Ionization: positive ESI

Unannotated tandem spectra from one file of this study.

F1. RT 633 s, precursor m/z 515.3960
strong (>30%): 350.2581 350.7598
medium (5-30%): 231.1432 351.2612 387.2425

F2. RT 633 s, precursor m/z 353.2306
strong (>30%): 208.5327 168.0628 101.9069 128.6122 235.7270 130.9542 79.6950 97.4994

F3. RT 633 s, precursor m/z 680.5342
strong (>30%): 350.2582 350.7599
medium (5-30%): 231.1433 351.2609

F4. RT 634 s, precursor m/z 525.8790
strong (>30%): 184.0734 104.1070
medium (5-30%): 185.0768 507.3641 105.1104
weak (<5%): 86.0965

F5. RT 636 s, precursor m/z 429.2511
strong (>30%): 331.2149 313.2045
medium (5-30%): 429.2516 369.2305 295.1927 332.2183 314.2075 387.2408 345.2304

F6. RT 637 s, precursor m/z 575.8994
strong (>30%): 478.3291 343.1945
medium (5-30%): 361.2050 479.3330 344.1980
weak (<5%): 526.3290

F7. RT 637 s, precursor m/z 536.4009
strong (>30%): 371.2635 371.7649
medium (5-30%): 536.4021 362.2586 362.7596 391.7762 372.2661 380.2684
weak (<5%): 382.7711 184.0732 392.2784

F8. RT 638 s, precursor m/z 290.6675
strong (>30%): 261.8216 216.9738 181.1272 166.8038 102.8639 142.1793 161.9443 204.0407 173.2048 185.2182 89.8696 94.0908 129.8384

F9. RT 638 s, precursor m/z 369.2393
strong (>30%): 324.3257
medium (5-30%): 210.7776 306.1355 201.0449 182.2285 126.0410 83.9101

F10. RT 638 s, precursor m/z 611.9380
strong (>30%): 446.8009
medium (5-30%): 506.3604 447.3033 104.1070 478.3289 331.2157 437.7947
weak (<5%): 313.2058 240.0997

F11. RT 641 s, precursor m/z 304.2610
strong (>30%): 304.2614
weak (<5%): 86.1135

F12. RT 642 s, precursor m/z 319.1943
strong (>30%): 319.1939
medium (5-30%): 146.9964 128.9861 81.0699 189.0433 115.9787 287.1639 161.0122 97.1194 294.7143 257.1059 91.1075 162.1880 227.1319 125.9182 147.9508

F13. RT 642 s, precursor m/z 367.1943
strong (>30%): 123.0119 141.0222 169.0534 155.0381 367.1943 115.9783 227.0591 209.0491 133.9888 97.9677 137.0273 321.2280 197.0487
medium (5-30%): 151.0434 181.0537 249.0808 237.0798 187.0282 167.0383 105.0013 189.0433 134.9965 210.0566 92.9860 84.9598 116.9858 183.0695 151.9992 267.0907 339.2391 145.0110 250.9727 169.0169 159.0326 146.9969

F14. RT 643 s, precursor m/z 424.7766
strong (>30%): 343.1940
medium (5-30%): 361.2046 344.1973 86.0964

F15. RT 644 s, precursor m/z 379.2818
strong (>30%): 337.2053 319.1947
medium (5-30%): 355.2160 351.2212

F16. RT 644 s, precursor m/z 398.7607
strong (>30%): 337.2044 319.1940
medium (5-30%): 338.2079 86.0963 320.1971 331.2144
weak (<5%): 355.2145 351.2200

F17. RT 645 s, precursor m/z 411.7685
strong (>30%): 337.2045 319.1937
medium (5-30%): 338.2076 339.2206 86.0963 403.2965 351.2198 355.2148 320.1988
weak (<5%): 357.2302 360.2203 321.2095

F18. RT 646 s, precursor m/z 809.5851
strong (>30%): 184.0730

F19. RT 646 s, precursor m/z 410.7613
strong (>30%): 343.1945
medium (5-30%): 361.2051 86.0964

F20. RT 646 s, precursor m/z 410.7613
strong (>30%): 343.1945
medium (5-30%): 361.2051 86.0964

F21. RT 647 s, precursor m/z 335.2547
strong (>30%): 335.2552
weak (<5%): 240.0902 97.9361 137.9022 107.0564

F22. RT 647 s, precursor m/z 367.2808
strong (>30%): 367.2812
weak (<5%): 351.2250 333.2443 133.1010 324.3267 167.9938 251.8198 90.0252 233.1513

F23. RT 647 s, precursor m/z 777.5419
strong (>30%): 502.3293 478.3292
medium (5-30%): 575.5035 86.0965 503.3326 479.3325 649.4210 184.0735 649.9236 777.5441 664.2666 637.4246 737.4410 478.2611 521.3029 576.5061 443.2553 362.1746
weak (<5%): 637.9221 772.5126 490.2938 502.2599 509.3018

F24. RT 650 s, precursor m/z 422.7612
strong (>30%): 367.1944
medium (5-30%): 86.0965 419.2557 368.1980

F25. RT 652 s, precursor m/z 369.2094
strong (>30%): 369.2101
weak (<5%): 324.3264 114.0912 306.1918 95.8709 279.9208 346.2728 362.6683 237.7453 339.7017 344.0219

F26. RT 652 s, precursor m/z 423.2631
strong (>30%): 86.0965 124.9999 163.0155
medium (5-30%): 367.1948 98.9843 184.0736 97.9675 155.0382 141.0226 133.9888 115.9783 209.0490 123.0118 169.0537 198.9680
weak (<5%): 95.0855 137.0001 181.0537

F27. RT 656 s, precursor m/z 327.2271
strong (>30%): 327.2274
medium (5-30%): 294.8169 213.9998 222.2080 135.8551

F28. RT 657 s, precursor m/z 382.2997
strong (>30%): 382.3001 340.2227
medium (5-30%): 339.2202
weak (<5%): 343.1937 354.2397 175.0443 226.8048 288.1438

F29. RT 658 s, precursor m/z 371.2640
strong (>30%): 371.2644 362.2590
medium (5-30%): 362.7606 285.0097 264.2689 355.0703 91.0574 129.0546
weak (<5%): 258.0416 86.0964

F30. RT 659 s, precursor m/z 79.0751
strong (>30%): 79.0211

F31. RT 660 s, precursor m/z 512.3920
strong (>30%): 371.2642 362.2589
medium (5-30%): 371.7660 380.2695

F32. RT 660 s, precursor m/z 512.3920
strong (>30%): 371.2642 362.2589
medium (5-30%): 371.7660 380.2695

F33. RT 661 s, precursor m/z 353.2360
strong (>30%): 339.2209
medium (5-30%): 321.2101 353.2352

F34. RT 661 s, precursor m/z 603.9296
strong (>30%): 343.1938 506.3599 507.3635
medium (5-30%): 344.1971 361.2045
weak (<5%): 526.3293 86.0963

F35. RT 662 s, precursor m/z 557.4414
strong (>30%): 378.2881 378.7898
medium (5-30%): 245.1580
weak (<5%): 415.2721

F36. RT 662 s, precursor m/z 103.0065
strong (>30%): 88.9911
medium (5-30%): 100.1277 91.0038

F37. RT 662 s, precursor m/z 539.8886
strong (>30%): 478.3293 337.2052
medium (5-30%): 319.1949 502.3282 479.3317

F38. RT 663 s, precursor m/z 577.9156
strong (>30%): 478.3295 337.2054 319.1947
medium (5-30%): 479.3331 502.3295 338.2089 320.1978 351.2214
weak (<5%): 86.0965

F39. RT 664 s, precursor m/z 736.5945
strong (>30%): 378.2882
medium (5-30%): 378.7899 245.1580

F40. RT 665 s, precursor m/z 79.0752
strong (>30%): 76.4221
